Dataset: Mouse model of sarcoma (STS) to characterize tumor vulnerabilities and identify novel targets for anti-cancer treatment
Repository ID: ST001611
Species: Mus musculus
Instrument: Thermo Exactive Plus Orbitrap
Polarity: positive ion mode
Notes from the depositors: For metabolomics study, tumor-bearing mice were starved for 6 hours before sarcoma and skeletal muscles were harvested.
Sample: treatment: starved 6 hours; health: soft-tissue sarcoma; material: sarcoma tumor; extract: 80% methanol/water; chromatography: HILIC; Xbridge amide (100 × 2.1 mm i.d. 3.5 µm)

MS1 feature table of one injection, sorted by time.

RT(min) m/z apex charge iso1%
1.82 94.065 6.0e4 - -
1.82 480.338 5.8e4 - -
1.82 251.155 5.8e4 - -
1.82 222.149 5.7e4 - -
1.82 359.212 5.7e4 - -
1.82 185.115 5.3e4 - -
1.82 416.213 5.0e4 - -
1.82 133.101 4.6e4 - -
1.82 123.081 4.3e4 - -
1.82 307.264 4.3e4 - -
1.82 135.081 4.1e4 - -
1.84 130.032 4.0e5 - -
1.84 272.259 3.6e5 - -
1.84 228.196 3.6e5 - -
1.84 455.172 3.2e5 1 26
1.84 254.248 2.5e5 - -
1.84 228.232 2.4e5 - -
1.84 178.112 1.8e5 - -
1.84 155.155 1.7e5 - -
1.84 300.992 1.6e5 - -
1.84 458.348 1.5e5 - -
1.84 502.374 1.5e5 1 33
1.84 324.290 1.4e5 - -
1.84 414.321 1.4e5 - -
1.84 245.227 1.2e5 - -
1.84 426.301 1.2e5 - -
1.84 174.136 9.9e4 - -
1.84 354.244 8.6e4 - -
1.84 242.212 8.0e4 - -
1.84 292.227 7.8e4 - -
1.84 364.285 7.5e4 - -
1.84 177.128 7.4e4 - -
1.84 349.264 6.9e4 - -
1.84 121.101 6.1e4 - -
1.84 200.201 6.0e4 - -
1.84 159.117 5.2e4 - -
1.84 123.117 4.9e4 - -
1.86 263.237 5.1e5 1 17
1.86 387.280 4.3e5 1 30
1.86 193.131 3.4e5 - -
1.86 300.200 3.2e5 2 30
1.86 379.284 3.0e5 1 27
1.86 158.097 2.8e5 - -
1.86 215.096 1.9e5 - -
1.86 546.401 1.7e5 - -
1.86 446.316 1.7e5 - -
1.86 415.220 1.7e5 - -
1.86 217.101 1.4e5 - -
1.86 214.180 1.3e5 - -
1.86 211.123 1.2e5 - -
1.86 590.427 1.1e5 - -
1.86 220.145 1.0e5 - -
1.86 393.243 1.0e5 - -
1.86 163.133 1.0e5 - -
1.86 282.073 9.9e4 - -
1.86 133.080 9.4e4 - -
1.86 238.121 8.9e4 - -
1.86 286.181 8.6e4 - -
1.86 634.453 7.3e4 - -
1.86 200.165 6.9e4 - -
1.86 193.159 4.5e4 - -
1.88 504.338 3.9e5 1 38
1.88 396.311 3.0e5 1 29
1.88 355.285 2.2e5 1 19
1.88 89.071 2.1e5 - -
1.88 355.217 2.1e5 - -
1.88 599.391 2.0e5 1 34
1.88 172.147 1.7e5 - -
1.88 372.311 1.6e5 - -
1.88 109.101 1.5e5 - -
1.88 204.106 1.4e5 - -
1.88 335.222 1.3e5 - -
1.88 623.349 1.3e5 - -
1.88 287.237 8.1e4 - -
1.88 621.332 7.5e4 - -
1.88 237.149 6.8e4 - -
1.88 81.070 6.5e4 - -
1.88 235.142 6.1e4 - -
1.88 294.280 5.7e4 - -
1.90 370.296 3.4e5 1 22
1.90 361.274 2.3e5 - -
1.90 344.280 2.1e5 - -
1.90 583.325 1.9e5 - -
1.90 526.315 1.8e5 - -
1.90 533.326 1.7e5 - -
1.90 226.181 1.5e5 - -
1.90 364.191 1.5e5 1 33
1.90 368.280 1.4e5 - -
1.90 570.283 1.3e5 - -
1.90 119.064 1.3e5 - -
1.90 601.336 1.0e5 - -
1.90 244.191 1.0e5 - -
1.90 434.781 8.6e4 - -
1.90 229.143 8.4e4 - -
1.90 302.918 7.2e4 - -
1.90 324.084 6.2e4 - -
1.90 246.170 4.8e4 - -
1.90 260.186 3.9e4 - -
1.92 323.110 1.5e5 - -
1.92 316.249 1.4e5 - -
1.92 180.102 9.4e4 - -
1.92 342.264 8.3e4 - -
1.92 150.059 7.8e4 - -
1.92 172.133 6.3e4 - -
1.92 167.107 4.1e4 - -
1.92 89.079 3.9e4 - -
1.94 274.274 1.3e5 - -
1.94 509.229 6.7e4 - -
1.94 218.139 5.9e4 - -
1.94 155.107 4.4e4 - -
1.94 184.046 4.1e4 - -
1.96 163.039 4.1e5 - -
1.96 143.118 3.5e5 - -
1.96 115.958 3.1e5 - -
1.96 143.036 2.4e5 - -
1.96 116.986 2.2e5 - -
1.96 125.025 2.0e5 - -
1.96 181.029 1.9e5 - -
1.96 76.039 1.5e5 - -
1.96 222.059 1.5e5 - -
1.96 101.008 1.4e5 - -
1.96 188.074 1.3e5 - -
1.96 82.014 1.3e5 - -
1.96 222.113 1.2e5 - -
1.96 143.004 1.1e5 - -
1.96 131.049 1.1e5 - -
1.96 382.311 1.1e5 1 41
1.96 156.984 9.9e4 - -
1.96 174.113 9.9e4 - -
1.96 172.097 9.7e4 - -
1.96 449.349 9.0e4 - -
1.96 172.046 8.7e4 - -
1.96 101.977 8.5e4 - -
1.96 160.046 7.9e4 - -
1.96 166.087 7.8e4 - -
1.96 123.040 7.4e4 - -
1.96 233.092 7.3e4 - -
1.96 175.119 7.2e4 - -
1.96 432.280 7.0e4 - -
1.96 122.081 6.8e4 - -
1.96 206.082 6.6e4 - -
1.96 204.124 6.4e4 - -
1.96 160.133 5.7e4 - -
1.96 102.968 5.7e4 - -
1.96 100.024 5.5e4 - -
1.96 97.991 5.3e4 - -
1.96 328.234 5.0e4 - -
1.96 476.307 5.0e4 - -
1.96 161.015 4.9e4 - -
1.96 111.067 4.9e4 - -
1.96 183.062 4.8e4 - -
1.96 267.181 4.7e4 - -
1.96 164.074 4.2e4 - -
1.96 337.143 4.2e4 - -
1.96 520.334 4.1e4 - -
1.96 130.086 4.1e4 - -
1.96 183.102 4.0e4 - -
1.96 127.098 4.0e4 - -
1.96 84.081 4.0e4 - -
1.96 245.132 4.0e4 - -
1.96 122.060 3.9e4 - -
1.96 107.049 3.8e4 - -
1.96 399.347 3.7e4 - -
1.96 151.123 3.6e4 - -
1.96 202.086 3.5e4 - -
1.96 119.988 3.4e4 - -
1.98 136.062 5.0e5 - -
1.98 158.013 4.4e5 1 18
1.98 345.348 2.7e5 1 24
1.98 195.062 2.0e5 - -
1.98 82.537 1.7e5 - -
1.98 166.052 1.2e5 - -
1.98 152.048 1.2e5 - -
1.98 288.218 1.2e5 - -
1.98 82.998 1.1e5 - -
1.98 188.023 1.1e5 - -
1.98 154.035 1.0e5 - -
1.98 105.034 8.5e4 - -
1.98 131.118 8.4e4 - -
1.98 170.013 7.9e4 - -
1.98 74.931 7.5e4 - -
1.98 136.025 7.5e4 - -
1.98 161.075 6.5e4 - -
1.98 325.322 5.9e4 - -
1.98 132.984 5.9e4 - -
1.98 104.071 5.8e4 - -
1.98 190.012 5.3e4 - -
1.98 236.150 5.0e4 - -
1.98 424.343 5.0e4 - -
1.98 119.019 4.9e4 - -
1.98 198.053 4.7e4 - -
1.98 154.980 4.5e4 - -
1.98 211.039 4.5e4 - -
1.98 130.159 4.5e4 - -
1.98 166.996 4.3e4 - -
1.98 178.123 4.0e4 - -
1.98 173.030 4.0e4 - -
1.98 381.301 4.0e4 - -
1.98 112.051 3.8e4 - -
1.98 154.044 3.7e4 - -
